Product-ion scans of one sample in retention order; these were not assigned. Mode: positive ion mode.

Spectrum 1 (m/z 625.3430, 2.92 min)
Top, >50%: 303.0850 | High, 20-50%: 622.0304,305.2484,219.1026,177.0551,153.0200 | Mid, 5-20%: 449.1387,359.2803,341.2747,323.2594,304.0895,171.0290,169.1219,165.1273,153.1281,151.1150,139.1124,123.1181

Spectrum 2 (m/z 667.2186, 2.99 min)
Top, >50%: 273.0770 | High, 20-50%: 153.0184 | Mid, 5-20%: 521.1274,401.1596,274.0816,265.1087,235.0986,217.0873,205.0864,190.0595,173.0593,167.0713,129.0553 | Low, <5%: 402.1570,330.1070,247.0979,223.0975,147.0664

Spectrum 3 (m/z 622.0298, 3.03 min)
Top, >50%: 622.0308,317.0672,207.0661 | Mid, 5-20%: 540.0037,475.9800,369.1147,351.9646,349.9620,339.2475,321.2380,318.0678,303.2336,302.0443,208.0696,175.0382,145.0517,127.0385 | Low, <5%: 81.0714

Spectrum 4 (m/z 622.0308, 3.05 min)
Top, >50%: 622.0285,317.0672 | High, 20-50%: 207.0662 | Mid, 5-20%: 619.3052,553.3000,413.9760,323.2595,318.0697,305.2510,262.1056,137.0973,137.0551,127.1085,127.0410 | Low, <5%: 355.1222,311.1325,287.9491,147.0486

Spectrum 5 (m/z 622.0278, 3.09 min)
Top, >50%: 622.0295 | Mid, 5-20%: 619.3152,540.0013,355.1166,351.9614,337.1067,329.0164,323.2552,317.0680,167.1056,139.1135,123.1165 | Low, <5%: 494.0371,458.0001,305.2437,261.1370,219.0992,207.0665

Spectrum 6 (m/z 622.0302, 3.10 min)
Top, >50%: 622.0286 | Mid, 5-20%: 540.0083,477.9888,475.9899,354.9401,317.0659,247.9276,243.9470,139.1170,127.0384 | Low, <5%: 558.0039,435.1767,371.9628,323.2609,303.2318,271.2062,195.1431,154.0188

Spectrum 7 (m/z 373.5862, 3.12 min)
Top, >50%: 273.0746 | High, 20-50%: 153.0182 | Mid, 5-20%: 365.0785,311.0382,305.0577,274.0818,268.9956,237.0305,225.0033,221.0480,203.0241,154.0209,147.0447 | Low, <5%: 319.0771,259.0408,185.0168,136.9988,85.0317

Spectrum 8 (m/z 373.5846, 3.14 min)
Top, >50%: 273.0765 | High, 20-50%: 153.0174 | Mid, 5-20%: 365.0793,347.0573,329.0670,303.0475,274.0781,225.0131,201.0056,185.0149 | Low, <5%: 355.0820,319.0796,280.0533,263.0429,245.0333,211.0878,203.0233,140.9846

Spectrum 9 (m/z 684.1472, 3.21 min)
Top, >50%: 271.0618 | High, 20-50%: 293.0430 | Mid, 5-20%: 666.1848,665.1662,643.1608,635.1295,611.1171,601.1490,519.1116,364.0495,347.0370,345.0300,327.0203,294.0458,272.0628,207.0668,147.0658,129.0557

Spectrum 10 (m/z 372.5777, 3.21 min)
Top, >50%: 271.0590 | Mid, 5-20%: 345.0374,298.0664,294.1039,279.0447,272.0622,241.0423,207.0591,203.0198,143.0015,140.9921,124.9915 | Low, <5%: 286.0847,231.0169,225.0049,205.0896,201.0065,180.0716

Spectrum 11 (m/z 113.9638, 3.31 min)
Top, >50%: 111.9997,90.9485

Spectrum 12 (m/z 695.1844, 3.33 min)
Top, >50%: 695.1913,301.0709 | High, 20-50%: 647.1923,286.0503,280.0784,207.0667 | Mid, 5-20%: 692.1925,631.7763,607.5339,460.3509,370.1414,325.1068,249.0819,247.1692,243.9344,229.0897,153.0606,129.0672

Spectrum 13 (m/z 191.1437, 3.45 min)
Top, >50%: 191.1454 | Mid, 5-20%: 173.1186,149.1342,135.0798,134.1004,133.1049,133.0715,131.0823,131.0456,123.0811,121.9673,121.1062,121.0889,107.0841,95.0849,95.0590

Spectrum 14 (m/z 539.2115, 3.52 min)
Top, >50%: 539.2077 | High, 20-50%: 453.1766 | Mid, 5-20%: 537.1833,536.1671,519.0232,510.0133,507.4961,498.4749,437.1720,435.1693,393.1507,344.1378,307.2770,261.0245,255.2488,234.1208,157.0656,143.0740

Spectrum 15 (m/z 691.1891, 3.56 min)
Top, >50%: 207.0665 | Mid, 5-20%: 208.0702,175.0406,147.0457 | Low, <5%: 686.3834,679.2669,665.1007,388.1566,311.1039,299.0642,295.1031,209.0645,192.0469,178.0628,177.0572,167.0719,162.0952,148.0455

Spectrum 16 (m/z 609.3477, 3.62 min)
Top, >50%: 287.0917 | High, 20-50%: 153.0195 | Mid, 5-20%: 595.2002,325.2790,307.2626,306.2505,305.2487,289.2539,288.0991,207.0678,161.0575,129.0563,123.1199,85.0279 | Low, <5%: 323.2587,290.2539,181.1186,151.1086

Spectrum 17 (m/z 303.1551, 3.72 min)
Top, >50%: 303.1534 | Mid, 5-20%: 294.1522,265.1082,195.9675 | Low, <5%: 288.1483,279.1400,265.1463,249.1042,243.0108,209.0878,205.0777,201.0599,181.0555,179.0491,171.1358,171.1187,169.0447,164.0574

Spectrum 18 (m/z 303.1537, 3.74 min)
Top, >50%: 303.1541 | Mid, 5-20%: 298.1616,295.1577,294.1472,288.1457,265.1082,254.1032,159.0698,142.0602 | Low, <5%: 294.0906,266.1393,262.1305,256.1046,245.0384,157.0694,138.0512,113.0661,99.9877

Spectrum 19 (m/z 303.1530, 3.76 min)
Top, >50%: 303.1542 | Mid, 5-20%: 294.1490 | Low, <5%: 295.1605,288.1511,269.1264,266.1625,265.1074,253.1016,235.0750,234.0713,232.8445,216.0500,200.0796,194.9078,187.0933,164.0569,146.0416,99.0406

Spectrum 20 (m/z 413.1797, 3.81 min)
Top, >50%: 413.1761 | Mid, 5-20%: 411.2180,345.2182,227.0956,219.1129,187.0964 | Low, <5%: 408.0103,393.1447,375.1014,364.7028,336.9287,276.9943,235.7845,215.2621,191.0589,177.0898,173.0592,129.0514

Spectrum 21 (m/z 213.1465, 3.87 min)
Top, >50%: 213.1465 | Mid, 5-20%: 209.0507,207.0029,195.1225,177.1587,167.0098 | Low, <5%: 168.0582,84.9605

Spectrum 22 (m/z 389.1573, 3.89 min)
Top, >50%: 389.1559 | Mid, 5-20%: 130.0645 | Low, <5%: 383.1287,374.1887,364.0154,330.1128,294.0987,271.0627,246.0540,245.1332,232.0925,221.9366,194.0764,188.1006,187.0970,167.1170,144.0902,116.0579

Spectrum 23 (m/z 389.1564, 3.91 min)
Top, >50%: 389.1592 | High, 20-50%: 130.0661 | Mid, 5-20%: 386.8492,373.1844,355.6628,321.8344,278.0870,214.8496,198.0784,197.0661,194.9973,115.0741,85.0969 | Low, <5%: 382.6656,346.9026,339.1086,297.1134,170.0599

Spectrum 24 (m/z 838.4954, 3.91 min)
Top, >50%: 838.4963 | Mid, 5-20%: 835.3215,810.5191,810.4772,793.2707,611.3365,401.2446,360.0877,271.0656,233.1239,225.1729,135.1173,121.1019 | Low, <5%: 725.4034,714.1545,575.3426,443.9538,212.1494

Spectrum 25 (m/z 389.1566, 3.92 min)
Top, >50%: 389.1563 | High, 20-50%: 130.0656 | Mid, 5-20%: 382.1607,371.3521,337.8986,293.1143,248.9218,233.0751,228.0825,192.0600,172.0266,170.0616,163.9867 | Low, <5%: 369.1242,358.2893,208.0148,171.0616,119.0471

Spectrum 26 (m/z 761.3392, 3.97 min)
Top, >50%: 761.3403 | Mid, 5-20%: 759.2921,740.3627,698.8574,680.7197,476.2341,448.1027,446.1718,178.0496 | Low, <5%: 715.8889,607.2049,522.9617,522.2520,490.3440,460.0208,207.0669,179.0379,163.1129

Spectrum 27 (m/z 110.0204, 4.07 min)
Top, >50%: 87.0061 | High, 20-50%: 105.0144,99.0097,98.0188,96.0356,96.0105 | Mid, 5-20%: 108.0187,90.9463,86.9626

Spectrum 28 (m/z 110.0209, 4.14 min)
Top, >50%: 96.0106,87.0062 | High, 20-50%: 103.9934,86.0064

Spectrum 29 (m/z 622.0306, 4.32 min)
Top, >50%: 622.0304 | Mid, 5-20%: 540.0076,477.9816,331.9640 | Low, <5%: 597.0872,581.5891,558.0311,315.0877,287.9378,271.9312,257.1546,250.9768,232.9195,231.1309,173.1272,139.1135,118.0781,87.0050

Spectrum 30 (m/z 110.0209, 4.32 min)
Top, >50%: 96.0106,87.0030 | High, 20-50%: 97.0110 | Mid, 5-20%: 110.0200,100.0148,98.0142,97.9920

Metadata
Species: Citrus sinensis
Mass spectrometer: maXis 4G
Preparation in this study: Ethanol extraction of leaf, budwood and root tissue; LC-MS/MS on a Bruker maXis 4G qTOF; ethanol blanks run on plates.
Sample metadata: disease rating: 1; health: Non-Survivor; genotype: rootstock 897 (Cleo x Flying Dragon Trifoliate); extract: ethanol; strain: Ruby Red scion; setting: orchard grove; material: Leaf
Title: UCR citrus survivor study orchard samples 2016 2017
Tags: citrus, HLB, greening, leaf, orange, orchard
